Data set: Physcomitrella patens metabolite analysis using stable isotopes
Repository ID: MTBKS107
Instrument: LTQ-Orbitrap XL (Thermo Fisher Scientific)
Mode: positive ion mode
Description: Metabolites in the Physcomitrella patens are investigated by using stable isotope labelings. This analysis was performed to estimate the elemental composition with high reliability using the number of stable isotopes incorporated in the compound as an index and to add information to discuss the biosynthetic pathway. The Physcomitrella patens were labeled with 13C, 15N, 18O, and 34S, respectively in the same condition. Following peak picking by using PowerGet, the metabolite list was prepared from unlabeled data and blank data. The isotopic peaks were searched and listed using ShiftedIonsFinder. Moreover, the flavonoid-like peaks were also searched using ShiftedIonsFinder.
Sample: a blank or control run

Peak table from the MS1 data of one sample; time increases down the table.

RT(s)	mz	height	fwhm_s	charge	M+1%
2732	514.301	4.7e3	117	-	-
2732	341.269	4.7e3	51	-	-
2732	188.634	4.4e3	35	-	-
2732	239.128	4.4e3	40	-	-
2732	588.447	4.2e3	21	-	-
2732	188.638	4.1e3	32	-	-
2735	620.437	1.3e4	16	-	-
2735	369.227	7.6e3	452	-	-
2735	630.458	4.8e3	37	-	-
2735	570.400	4.6e3	40	-	-
2735	287.149	4.6e3	19	-	-
2735	352.197	4.4e3	48	-	-
2735	272.191	4.4e3	27	-	-
2735	610.343	4.3e3	48	-	-
2735	224.989	4.1e3	21	-	-
2737	516.281	4.4e3	45	-	-
2740	311.276	1.0e4	417	-	-
2740	198.357	8.6e3	94	-	-
2740	630.385	7.5e3	477	-	-
2740	606.421	6.9e3	139	-	-
2740	674.484	6.1e3	16	-	-
2740	552.302	5.6e3	32	-	-
2740	304.212	4.8e3	21	-	-
2740	188.622	4.7e3	136	-	-
2740	664.427	4.6e3	27	-	-
2740	188.629	4.3e3	69	-	-
2740	188.634	4.2e3	69	-	-
2743	253.216	6.6e3	40	-	-
2743	484.327	6.2e3	59	-	-
2743	280.129	6.1e3	67	-	-
2743	450.233	5.6e3	19	-	-
2743	662.375	4.7e3	27	-	-
2743	496.275	4.7e3	32	-	-
2743	197.154	4.3e3	29	-	-
2743	315.180	4.0e3	11	-	-
2745	538.148	7.8e3	27	-	-
2745	562.395	7.5e3	528	-	-
2745	604.442	7.3e3	72	-	-
2745	442.316	7.0e3	323	-	-
2745	213.112	6.0e3	64	-	-
2745	514.410	5.9e3	53	-	-
2745	600.374	5.3e3	51	-	-
2745	500.286	4.3e3	19	-	-
2748	514.338	7.9e3	475	-	-
2748	560.307	7.0e3	164	-	-
2748	281.123	5.8e3	16	-	-
2748	638.411	5.3e3	24	-	-
2748	382.243	5.2e3	83	-	-
2748	420.296	4.7e3	42	-	-
2748	732.453	4.7e3	37	-	-
2748	535.331	4.5e3	24	-	-
2748	396.223	4.0e3	43	-	-
2748	327.180	3.9e3	37	-	-
2751	662.411	7.4e3	335	-	-
2751	476.249	6.0e3	32	-	-
2751	568.333	5.7e3	139	-	-
2751	718.474	5.5e3	32	-	-
2751	201.976	5.5e3	75	-	-
2751	676.390	5.1e3	85	-	-
2751	477.289	4.7e3	45	-	-
2751	139.988	4.5e3	27	-	-
2753	172.170	7.3e3	75	-	-
2753	364.197	5.9e3	43	-	-
2753	299.222	4.9e3	29	-	-
2753	429.341	4.3e3	32	-	-
2759	387.311	5.7e3	24	-	-
2759	398.238	4.0e3	13	-	-
2761	339.289	6.3e3	24	-	-
2761	267.232	4.9e3	37	-	-
2761	283.227	4.5e3	21	-	-
2764	610.344	7.1e3	19	-	-
2764	538.359	6.3e3	40	-	-
2764	237.148	6.2e3	48	-	-
2764	241.074	6.2e3	37	-	-
2764	702.442	4.9e3	13	-	-
2764	330.264	4.9e3	27	-	-
2764	386.217	4.1e3	24	-	-
2767	329.268	4.7e3	24	-	-
2769	376.269	6.4e3	97	-	-
2769	542.333	4.6e3	21	-	-
2772	445.175	9.4e3	399	-	-
2772	174.957	6.7e3	95	-	-
2772	376.197	6.0e3	198	-	-
2772	620.437	5.7e3	27	-	-
2772	614.426	5.2e3	40	-	-
2772	662.375	4.9e3	29	-	-
2775	516.390	1.4e4	29	-	-
2775	355.322	7.4e3	338	-	-
2775	446.348	7.3e3	308	-	-
2775	195.138	6.3e3	131	-	-
2775	688.463	5.8e3	29	-	-
2775	386.327	5.6e3	35	-	-
2775	253.143	5.4e3	35	-	-
2775	332.243	5.2e3	29	-	-
2775	546.291	4.8e3	45	-	-
2777	404.301	6.1e3	92	-	-
2777	462.343	4.1e3	48	-	-
2780	400.342	1.1e4	55	-	-
2780	372.311	8.6e3	85	-	-
2780	411.311	6.0e3	54	-	-
2780	470.311	4.7e3	98	-	-
2780	592.406	4.7e3	60	-	-
2780	606.421	4.7e3	27	-	-
2780	353.269	4.1e3	24	-	-
2780	706.401	4.1e3	29	-	-
2780	690.479	3.8e3	24	-	-
2783	538.148	1.0e4	235	-	-
2783	427.305	7.5e3	24	-	-
2783	353.232	7.3e3	180	-	-
2783	674.447	6.6e3	97	-	-
2783	387.311	6.2e3	19	-	-
2783	648.359	5.8e3	52	-	-
2783	300.253	4.8e3	37	-	-
2783	680.385	4.5e3	11	-	-
2785	388.306	6.4e3	288	-	-
2785	702.478	5.1e3	59	-	-
2785	676.463	4.7e3	29	-	-
2788	660.395	6.3e3	101	-	-
2788	554.318	5.8e3	13	-	-
2788	502.410	4.9e3	45	-	-
2791	414.321	1.1e4	26	-	-
2791	484.363	6.0e3	79	-	-
2791	836.537	4.5e3	21	-	-
2793	383.279	8.9e3	24	-	-
2793	241.074	4.4e3	24	-	-
2793	494.333	4.1e3	16	-	-
2793	327.180	4.0e3	16	-	-
2796	624.359	5.9e3	18	-	-
2796	269.248	5.9e3	61	-	-
2796	241.143	5.6e3	48	-	-
2799	267.159	6.1e3	50	-	-
2801	632.364	7.2e3	658	-	-
2801	678.406	6.9e3	107	-	-
2801	544.312	6.3e3	23	-	-
2801	718.474	5.8e3	44	-	-
2801	512.395	5.7e3	55	-	-
2801	644.473	5.7e3	40	-	-
2801	694.437	4.3e3	23	-	-
2804	650.411	7.8e3	429	-	-
2806	586.395	9.7e3	376	-	-
2806	578.280	6.8e3	18	-	-
2806	446.119	5.9e3	41	-	-
2806	448.327	5.8e3	117	-	-
2806	360.274	5.6e3	46	-	-
2806	382.244	5.5e3	38	-	-
2806	496.275	5.4e3	26	-	-
2806	201.976	5.4e3	61	-	-
2806	385.222	5.3e3	10	-	-
2806	720.453	4.8e3	23	-	-
2806	546.291	4.7e3	28	-	-
2806	505.321	4.4e3	20	-	-
2809	678.442	6.9e3	60	-	-
2809	414.285	6.8e3	72	-	-
2809	423.383	6.4e3	56	-	-
2809	572.343	6.2e3	61	-	-
2809	188.625	6.1e3	47	-	-
2809	188.635	6.0e3	44	-	-
2809	718.437	5.5e3	75	-	-
2809	306.191	5.0e3	18	-	-
2809	364.197	5.0e3	23	-	-
2809	618.457	4.0e3	26	-	-
2811	468.441	9.1e3	48	-	-
2811	530.296	6.1e3	28	-	-
2811	600.374	5.7e3	51	-	-
2811	309.206	3.7e3	23	-	-
2814	486.343	1.2e4	528	-	-
2814	293.175	8.9e3	13	-	-
2814	312.326	7.0e3	38	-	-
2814	690.406	6.4e3	169	-	-
2814	314.269	6.3e3	20	-	-
2814	442.265	5.9e3	52	-	-
2814	241.143	5.4e3	30	-	-
2814	731.245	5.1e3	15	-	-
2814	680.385	5.1e3	15	-	-
2816	153.091	6.4e3	35	-	-
2816	215.127	5.8e3	33	-	-
2816	704.422	5.5e3	25	-	-
2816	273.169	5.3e3	35	-	-
2819	606.422	6.4e3	28	-	-
2819	420.296	5.5e3	75	-	-
2819	688.463	5.4e3	33	-	-
2819	346.259	5.0e3	20	-	-
2819	708.417	4.7e3	41	-	-
2819	139.988	4.7e3	41	-	-
2821	658.416	6.6e3	181	-	-
2821	644.401	5.8e3	33	-	-
2821	400.233	5.3e3	25	-	-
2824	398.239	4.5e3	18	-	-
2827	688.427	5.6e3	37	-	-
2827	179.107	4.8e3	37	-	-
2829	518.405	6.5e3	141	-	-
2829	462.343	4.3e3	25	-	-
2834	167.055	8.6e3	17	-	-
2834	504.390	5.5e3	40	-	-
2837	298.082	1.1e4	12	-	-
2837	325.256	8.7e3	599	-	-
2837	337.165	8.7e3	15	-	-
2837	299.079	7.9e3	10	-	-
2837	632.437	7.0e3	88	-	-
2837	570.400	6.9e3	262	-	-
